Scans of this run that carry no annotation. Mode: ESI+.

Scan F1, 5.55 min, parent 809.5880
806.5624:10 805.5151:8 804.5450:8 749.5119:12 640.7950:8 631.2344:8 629.5823:8 625.5187:10 603.5479:12 551.4808:9 504.7476:8 495.3899:8 471.2321:11 339.2862:8 321.2307:8 301.1278:8 282.2584:8 207.9802:14 185.0500:9 184.0498:100 138.0507:9 95.9007:9

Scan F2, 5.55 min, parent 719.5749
659.0596:13 648.7858:12 604.3074:12 578.5840:15 577.5153:15 557.8247:13 542.4103:12 493.2153:12 482.3706:12 438.2889:14 395.7095:12 339.3265:14 339.2972:12 266.2638:14 239.1120:13 231.9934:13 184.0494:100 178.7882:14 175.0146:12 134.9771:12 98.9450:15 80.9065:12

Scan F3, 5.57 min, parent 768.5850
768.5927:8 766.6819:7 766.5609:7 727.5037:7 707.4898:10 665.3320:6 663.8355:7 583.4867:10 577.5164:10 563.5493:7 508.9149:7 372.1613:7 347.7798:8 337.2650:6 264.2452:8 247.0910:8 246.1481:9 203.0476:7 184.0488:100 163.9863:7 124.9691:13 109.1180:6

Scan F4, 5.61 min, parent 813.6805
793.6437:6 786.4190:6 631.5963:7 629.5490:11 508.2824:7 476.3687:7 456.0284:6 361.1524:7 345.8174:8 340.1952:6 303.9393:6 274.0754:7 265.2449:6 239.0998:8 222.7544:6 207.9769:12 185.0501:18 184.0497:100 163.9811:6 162.1125:7 109.0930:6 86.0594:6

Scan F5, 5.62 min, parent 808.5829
808.5739:17 806.5632:12 747.4942:10 725.4993:10 630.6006:10 624.5995:11 623.4984:11 612.6096:10 601.5131:12 473.1806:10 434.1868:10 428.1805:12 279.1044:12 248.0449:10 207.9769:12 186.0527:10 185.0607:10 184.0485:100 164.9628:10 146.9553:16 88.0000:10 62.0423:10

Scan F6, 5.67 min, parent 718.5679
667.3129:13 641.0727:16 544.2460:13 472.0185:12 372.1653:12 371.1420:13 340.2908:12 339.2743:16 328.8439:14 311.2511:12 304.8101:13 301.2352:16 279.2674:14 231.1103:11 185.0612:16 184.0506:100 134.9677:12 121.0495:14 104.0739:14 104.0536:12 99.0777:11 86.0594:12

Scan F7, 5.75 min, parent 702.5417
699.0424:7 420.2706:10 383.0278:7 340.2802:13 339.2783:17 338.2656:13 337.2614:18 267.2787:9 264.2547:10 260.7663:8 239.2167:7 211.0201:6 185.0518:12 184.0486:100 177.0883:7 153.9991:7 150.1106:8 143.1147:8 135.0858:8 121.0713:7 120.0495:7 95.0477:7

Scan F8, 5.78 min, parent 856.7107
856.7125:20 852.5491:12 810.6129:10 799.6080:13 736.5176:12 698.5167:12 581.2365:11 495.2751:11 471.2194:12 390.1848:10 379.1817:13 378.1844:11 350.0820:12 299.2404:11 239.1582:11 189.1127:10 185.0524:31 184.0508:100 176.0447:11 148.9556:11 115.0565:18 86.0557:13

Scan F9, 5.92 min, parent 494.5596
494.5556:100 479.2372:9 478.5193:11 474.3277:16 431.1933:15 409.1454:17 367.2115:20 363.1693:13 323.2690:17 319.3313:15 271.0363:13 270.3102:14 269.1413:12 258.8885:20 256.9632:10 251.0381:25 242.2677:18 226.0217:22 211.0693:14 187.0732:18 148.0012:13 105.0785:16

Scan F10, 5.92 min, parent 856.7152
856.7225:11 854.7112:9 853.6965:9 795.6220:7 775.9575:7 728.4319:9 703.3066:7 686.8969:7 601.5065:8 577.5121:13 576.2441:7 513.9638:7 502.4910:7 387.2964:7 377.1176:8 298.0966:8 233.0093:8 185.0538:8 184.0508:100 113.9289:8 86.0631:9 67.0090:7

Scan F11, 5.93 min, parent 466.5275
466.5289:100 458.0646:8 430.1990:7 411.2189:8 385.7915:7 357.2230:9 339.2061:7 303.6935:8 294.3030:10 261.0137:8 242.2367:12 233.0032:8 221.1374:13 215.1267:7 198.9428:11 173.9905:7 173.0111:10 147.0834:9 142.9102:9 124.9039:7 119.0538:12 90.9421:13

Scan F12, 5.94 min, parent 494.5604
494.5577:100 490.1612:10 437.2267:10 413.3341:9 373.2054:11 371.2608:9 337.1990:10 319.2425:12 307.0878:11 286.0457:11 259.8908:12 254.9657:9 252.8622:15 231.0469:10 230.0145:10 212.0207:12 209.1442:13 201.1371:11 198.8399:10 184.0587:16 177.0884:13 176.0396:8

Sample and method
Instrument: maXis
Run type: blank
Method: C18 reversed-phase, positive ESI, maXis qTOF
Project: Cross Sectional CF Sputum Samples
